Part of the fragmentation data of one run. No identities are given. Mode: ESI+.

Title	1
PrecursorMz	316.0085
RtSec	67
idx | mz | I(rel) (%)
---: | ---: | ---:
1 | 100.114 | 29
2 | 111.034 | 100
3 | 112.094 | 5
4 | 128.038 | 25
5 | 129.054 | 9
6 | 153.015 | 14
7 | 159.116 | 2
8 | 171.102 | 9
9 | 238.082 | 7
10 | 256.085 | 8
11 | 270.091 | 3
12 | 274.093 | 18
13 | 277.953 | 3
14 | 279.119 | 4
15 | 283.008 | 6
16 | 288.060 | 3
17 | 289.315 | 4
18 | 294.274 | 2
19 | 296.200 | 4
20 | 297.043 | 9
21 | 298.080 | 3
22 | 299.142 | 3

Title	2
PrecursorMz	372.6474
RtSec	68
idx | mz | I(rel) (%)
---: | ---: | ---:
1 | 111.083 | 16
2 | 129.033 | 27
3 | 147.048 | 21
4 | 192.088 | 10
5 | 210.069 | 17
6 | 234.159 | 15
7 | 258.927 | 25
8 | 282.100 | 30
9 | 313.045 | 16
10 | 314.135 | 13
11 | 318.152 | 13
12 | 324.174 | 16
13 | 325.947 | 13
14 | 335.194 | 13
15 | 336.117 | 16
16 | 337.102 | 15
17 | 338.105 | 17
18 | 353.152 | 17
19 | 354.106 | 75
20 | 355.175 | 60
21 | 356.111 | 100
22 | 356.262 | 11

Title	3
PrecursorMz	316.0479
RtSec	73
idx | mz | I(rel) (%)
---: | ---: | ---:
1 | 100.090 | 30
2 | 111.021 | 100
3 | 112.041 | 11
4 | 128.063 | 38
5 | 144.938 | 3
6 | 153.022 | 9
7 | 170.984 | 14
8 | 225.209 | 3
9 | 238.004 | 6
10 | 254.205 | 4
11 | 255.960 | 13
12 | 274.025 | 20
13 | 274.169 | 6
14 | 279.094 | 8
15 | 281.133 | 4
16 | 283.131 | 3
17 | 287.118 | 3
18 | 296.106 | 6
19 | 297.117 | 12
20 | 298.054 | 7
21 | 298.285 | 3
22 | 299.222 | 4

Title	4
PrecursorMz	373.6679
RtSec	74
idx | mz | I(rel) (%)
---: | ---: | ---:
1 | 147.047 | 10
2 | 164.083 | 5
3 | 206.084 | 5
4 | 229.061 | 14
5 | 276.178 | 6
6 | 282.161 | 9
7 | 313.021 | 11
8 | 326.090 | 14
9 | 326.803 | 6
10 | 328.054 | 7
11 | 336.150 | 45
12 | 338.174 | 40
13 | 346.931 | 7
14 | 347.214 | 6
15 | 354.115 | 47
16 | 354.367 | 7
17 | 354.904 | 8
18 | 355.164 | 39
19 | 356.160 | 100
20 | 356.710 | 9
21 | 357.060 | 22
22 | 357.217 | 7

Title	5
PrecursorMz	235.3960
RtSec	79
idx | mz | I(rel) (%)
---: | ---: | ---:
1 | 109.147 | 17
2 | 119.110 | 20
3 | 131.040 | 36
4 | 133.038 | 14
5 | 147.113 | 42
6 | 149.033 | 29
7 | 151.075 | 22
8 | 157.074 | 35
9 | 159.034 | 37
10 | 161.061 | 16
11 | 163.051 | 20
12 | 165.029 | 14
13 | 171.175 | 22
14 | 175.053 | 51
15 | 176.103 | 35
16 | 177.069 | 18
17 | 185.054 | 52
18 | 189.126 | 100
19 | 193.076 | 28
20 | 203.107 | 39
21 | 207.197 | 42
22 | 217.111 | 55

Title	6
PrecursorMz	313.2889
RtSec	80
idx | mz | I(rel) (%)
---: | ---: | ---:
1 | 111.142 | 21
2 | 125.141 | 17
3 | 135.106 | 32
4 | 174.959 | 25
5 | 203.101 | 17
6 | 228.022 | 18
7 | 229.241 | 17
8 | 253.122 | 17
9 | 253.292 | 25
10 | 267.131 | 27
11 | 271.084 | 20
12 | 277.226 | 51
13 | 279.289 | 30
14 | 283.866 | 18
15 | 285.866 | 22
16 | 293.152 | 40
17 | 293.945 | 32
18 | 295.113 | 100
19 | 295.932 | 18
20 | 296.134 | 34
21 | 297.104 | 25
22 | 297.315 | 31

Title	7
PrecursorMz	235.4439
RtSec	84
idx | mz | I(rel) (%)
---: | ---: | ---:
1 | 117.160 | 23
2 | 131.007 | 21
3 | 141.040 | 12
4 | 143.076 | 10
5 | 147.093 | 44
6 | 149.006 | 12
7 | 157.047 | 27
8 | 159.131 | 98
9 | 161.164 | 11
10 | 167.084 | 11
11 | 175.074 | 76
12 | 176.073 | 11
13 | 179.070 | 19
14 | 185.074 | 35
15 | 188.174 | 14
16 | 189.089 | 100
17 | 191.145 | 60
18 | 193.166 | 35
19 | 202.988 | 45
20 | 207.067 | 37
21 | 216.869 | 23
22 | 217.066 | 28

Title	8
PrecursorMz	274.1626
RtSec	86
idx | mz | I(rel) (%)
---: | ---: | ---:
1 | 100.088 | 5
2 | 134.897 | 5
3 | 143.022 | 5
4 | 144.027 | 13
5 | 145.022 | 7
6 | 146.990 | 6
7 | 159.036 | 15
8 | 168.178 | 11
9 | 187.066 | 20
10 | 188.053 | 5
11 | 221.198 | 4
12 | 236.960 | 5
13 | 242.018 | 100
14 | 244.209 | 8
15 | 244.897 | 6
16 | 245.149 | 9
17 | 247.123 | 4
18 | 254.303 | 6
19 | 255.056 | 4
20 | 256.067 | 37
21 | 257.010 | 18
22 | 257.166 | 4

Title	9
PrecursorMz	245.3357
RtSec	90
idx | mz | I(rel) (%)
---: | ---: | ---:
1 | 119.992 | 61
2 | 131.077 | 27
3 | 136.178 | 12
4 | 144.116 | 15
5 | 170.085 | 19
6 | 170.960 | 27
7 | 173.084 | 13
8 | 181.053 | 9
9 | 182.923 | 19
10 | 183.991 | 27
11 | 186.220 | 67
12 | 187.991 | 23
13 | 199.022 | 16
14 | 199.991 | 15
15 | 201.163 | 75
16 | 203.866 | 9
17 | 209.114 | 25
18 | 211.052 | 12
19 | 217.047 | 100
20 | 226.178 | 15
21 | 227.094 | 51
22 | 243.803 | 25

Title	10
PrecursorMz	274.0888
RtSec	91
idx | mz | I(rel) (%)
---: | ---: | ---:
1 | 107.116 | 13
2 | 120.084 | 13
3 | 143.054 | 15
4 | 144.032 | 100
5 | 163.084 | 14
6 | 182.959 | 15
7 | 225.929 | 23
8 | 227.061 | 19
9 | 227.183 | 12
10 | 228.990 | 12
11 | 237.147 | 12
12 | 238.053 | 19
13 | 241.981 | 82
14 | 242.189 | 45
15 | 244.231 | 25
16 | 245.090 | 38
17 | 249.021 | 14
18 | 255.040 | 70
19 | 256.016 | 67
20 | 256.249 | 13
21 | 257.107 | 37
22 | 258.990 | 27

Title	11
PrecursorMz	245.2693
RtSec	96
idx | mz | I(rel) (%)
---: | ---: | ---:
1 | 109.146 | 19
2 | 120.087 | 100
3 | 129.116 | 29
4 | 145.053 | 17
5 | 172.204 | 41
6 | 180.960 | 18
7 | 185.022 | 44
8 | 186.022 | 30
9 | 187.143 | 27
10 | 197.026 | 12
11 | 198.210 | 30
12 | 199.034 | 25
13 | 201.095 | 17
14 | 201.803 | 14
15 | 207.053 | 13
16 | 209.116 | 69
17 | 215.109 | 48
18 | 216.987 | 61
19 | 217.169 | 18
20 | 226.210 | 15
21 | 226.802 | 11
22 | 227.102 | 51

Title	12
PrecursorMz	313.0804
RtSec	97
idx | mz | I(rel) (%)
---: | ---: | ---:
1 | 107.141 | 45
2 | 111.147 | 78
3 | 117.139 | 47
4 | 133.086 | 92
5 | 147.004 | 49
6 | 151.178 | 100
7 | 177.991 | 48
8 | 199.038 | 67
9 | 205.070 | 76
10 | 238.006 | 66
11 | 252.017 | 64
12 | 267.028 | 77
13 | 267.272 | 59
14 | 277.071 | 50
15 | 278.303 | 49
16 | 283.149 | 90
17 | 284.237 | 64
18 | 293.239 | 49
19 | 295.169 | 61
20 | 297.034 | 52
21 | 298.022 | 56
22 | 299.066 | 45

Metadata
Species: Fungi
Acquired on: amaZon X
Preparation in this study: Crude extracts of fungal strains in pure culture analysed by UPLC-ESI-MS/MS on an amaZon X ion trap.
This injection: method: UPLC-ESI-MS/MS, amaZon X; material: crude extract of pure fungal culture; setting: root endosphere isolate
Title: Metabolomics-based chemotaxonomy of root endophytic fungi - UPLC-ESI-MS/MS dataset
